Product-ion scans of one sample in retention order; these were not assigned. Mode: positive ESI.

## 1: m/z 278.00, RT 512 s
strong (>30%): 276.08 277.97
medium (5-30%): 275.74 278.25

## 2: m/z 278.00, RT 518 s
strong (>30%): 276.07 277.97

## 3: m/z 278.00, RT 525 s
strong (>30%): 277.97
medium (5-30%): 276.06

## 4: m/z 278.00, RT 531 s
strong (>30%): 277.00 278.02
weak (<5%): 277.28

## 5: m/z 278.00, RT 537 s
strong (>30%): 276.97 278.01
weak (<5%): 277.19

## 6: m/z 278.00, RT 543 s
strong (>30%): 277.96
medium (5-30%): 276.09 278.16

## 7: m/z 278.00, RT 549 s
strong (>30%): 277.94
medium (5-30%): 276.09 278.18

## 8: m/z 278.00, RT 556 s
strong (>30%): 277.93
medium (5-30%): 276.09 278.21

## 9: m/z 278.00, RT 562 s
strong (>30%): 277.96 278.19
medium (5-30%): 276.09

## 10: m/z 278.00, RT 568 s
strong (>30%): 278.02
medium (5-30%): 275.98 278.22

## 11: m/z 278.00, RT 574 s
strong (>30%): 276.02 278.01

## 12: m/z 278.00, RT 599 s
strong (>30%): 277.98
medium (5-30%): 276.24

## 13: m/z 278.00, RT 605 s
strong (>30%): 277.96
medium (5-30%): 275.96 276.10

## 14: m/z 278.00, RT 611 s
strong (>30%): 277.96
medium (5-30%): 275.96 276.10

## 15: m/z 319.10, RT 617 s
strong (>30%): 317.07
medium (5-30%): 318.98 319.50
weak (<5%): 319.08

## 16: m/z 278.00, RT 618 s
strong (>30%): 278.02
medium (5-30%): 275.87

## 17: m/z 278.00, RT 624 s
strong (>30%): 278.01
medium (5-30%): 275.87

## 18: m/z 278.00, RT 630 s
strong (>30%): 277.97
medium (5-30%): 276.01

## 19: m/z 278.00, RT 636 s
strong (>30%): 277.97
medium (5-30%): 276.01 278.24

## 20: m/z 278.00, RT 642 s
strong (>30%): 276.07 278.04
medium (5-30%): 278.26

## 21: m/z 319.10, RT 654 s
strong (>30%): 319.04
medium (5-30%): 317.79 319.17

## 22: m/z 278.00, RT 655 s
strong (>30%): 278.09
medium (5-30%): 276.41
weak (<5%): 276.05

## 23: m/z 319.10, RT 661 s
strong (>30%): 319.01
medium (5-30%): 317.09 319.19

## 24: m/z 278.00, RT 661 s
strong (>30%): 278.00
medium (5-30%): 276.41
weak (<5%): 276.05

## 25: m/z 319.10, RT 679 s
strong (>30%): 319.05
medium (5-30%): 317.00
weak (<5%): 319.35

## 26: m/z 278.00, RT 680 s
strong (>30%): 277.97
medium (5-30%): 275.90

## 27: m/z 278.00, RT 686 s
strong (>30%): 277.92
medium (5-30%): 275.90

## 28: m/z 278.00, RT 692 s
strong (>30%): 277.95
medium (5-30%): 276.09 278.07 278.36

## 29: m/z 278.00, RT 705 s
strong (>30%): 278.06
medium (5-30%): 276.03

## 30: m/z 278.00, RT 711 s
strong (>30%): 278.04
medium (5-30%): 276.03

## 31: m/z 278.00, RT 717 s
strong (>30%): 277.03 278.01
medium (5-30%): 278.46
weak (<5%): 277.37 278.25

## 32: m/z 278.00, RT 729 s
strong (>30%): 277.08 278.02

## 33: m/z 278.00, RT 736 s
strong (>30%): 278.02
medium (5-30%): 275.93

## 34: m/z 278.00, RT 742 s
strong (>30%): 275.93 277.98 278.21
medium (5-30%): 276.19

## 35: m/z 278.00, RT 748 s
strong (>30%): 277.92 278.21
medium (5-30%): 276.16

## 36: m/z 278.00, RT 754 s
strong (>30%): 277.03 277.91 278.20
medium (5-30%): 278.37

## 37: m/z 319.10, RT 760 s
strong (>30%): 319.06
medium (5-30%): 317.25

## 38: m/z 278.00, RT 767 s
strong (>30%): 276.12 277.91
medium (5-30%): 278.14

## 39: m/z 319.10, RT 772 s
strong (>30%): 319.03
weak (<5%): 319.26

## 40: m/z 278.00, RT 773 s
strong (>30%): 276.12 277.89
weak (<5%): 278.23

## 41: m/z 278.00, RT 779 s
strong (>30%): 278.04
medium (5-30%): 275.96

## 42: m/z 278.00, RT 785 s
strong (>30%): 278.03
medium (5-30%): 267.00
weak (<5%): 275.96

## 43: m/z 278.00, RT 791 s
strong (>30%): 278.00
medium (5-30%): 267.00 276.19

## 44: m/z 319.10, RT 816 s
strong (>30%): 319.02
medium (5-30%): 317.15
weak (<5%): 319.29

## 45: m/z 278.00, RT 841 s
strong (>30%): 278.02
medium (5-30%): 275.97 276.31

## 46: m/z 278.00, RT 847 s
strong (>30%): 277.95
medium (5-30%): 211.33 275.97 276.31

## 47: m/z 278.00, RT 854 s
strong (>30%): 274.09 277.86
medium (5-30%): 211.33

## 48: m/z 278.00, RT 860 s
strong (>30%): 274.09 276.07 277.75 278.19

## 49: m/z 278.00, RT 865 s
strong (>30%): 276.07 277.84 278.15

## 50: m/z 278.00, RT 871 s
strong (>30%): 276.24 277.89 278.14

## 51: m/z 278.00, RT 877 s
strong (>30%): 276.24 278.12 278.22
medium (5-30%): 275.50

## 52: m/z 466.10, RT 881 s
strong (>30%): 466.08
weak (<5%): 465.08

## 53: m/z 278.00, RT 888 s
strong (>30%): 278.00
medium (5-30%): 276.13 278.17

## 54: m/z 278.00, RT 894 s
strong (>30%): 275.93 276.15 277.95 278.13

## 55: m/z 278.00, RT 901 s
strong (>30%): 275.93 277.97
medium (5-30%): 276.16

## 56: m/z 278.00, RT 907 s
strong (>30%): 276.08 278.01

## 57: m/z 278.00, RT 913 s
strong (>30%): 277.97
medium (5-30%): 275.49 276.09

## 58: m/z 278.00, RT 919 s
strong (>30%): 277.95
medium (5-30%): 275.49
weak (<5%): 275.97

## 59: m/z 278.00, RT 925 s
strong (>30%): 277.92
medium (5-30%): 275.97

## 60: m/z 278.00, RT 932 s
strong (>30%): 276.12 277.90 278.09

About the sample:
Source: Heteropterys umbellata
Instrument: Amazon SL (Bruker Daltonics amaZon series)
Material: leaves
Method: LC-MS/MS MRM positive mode, ion trap
Extract: 80% ethanol
Project: Quantification and validation (MRM) of analysis - compounds isolated from Heteropterys umbellata (Malpighiaceae)
Accession: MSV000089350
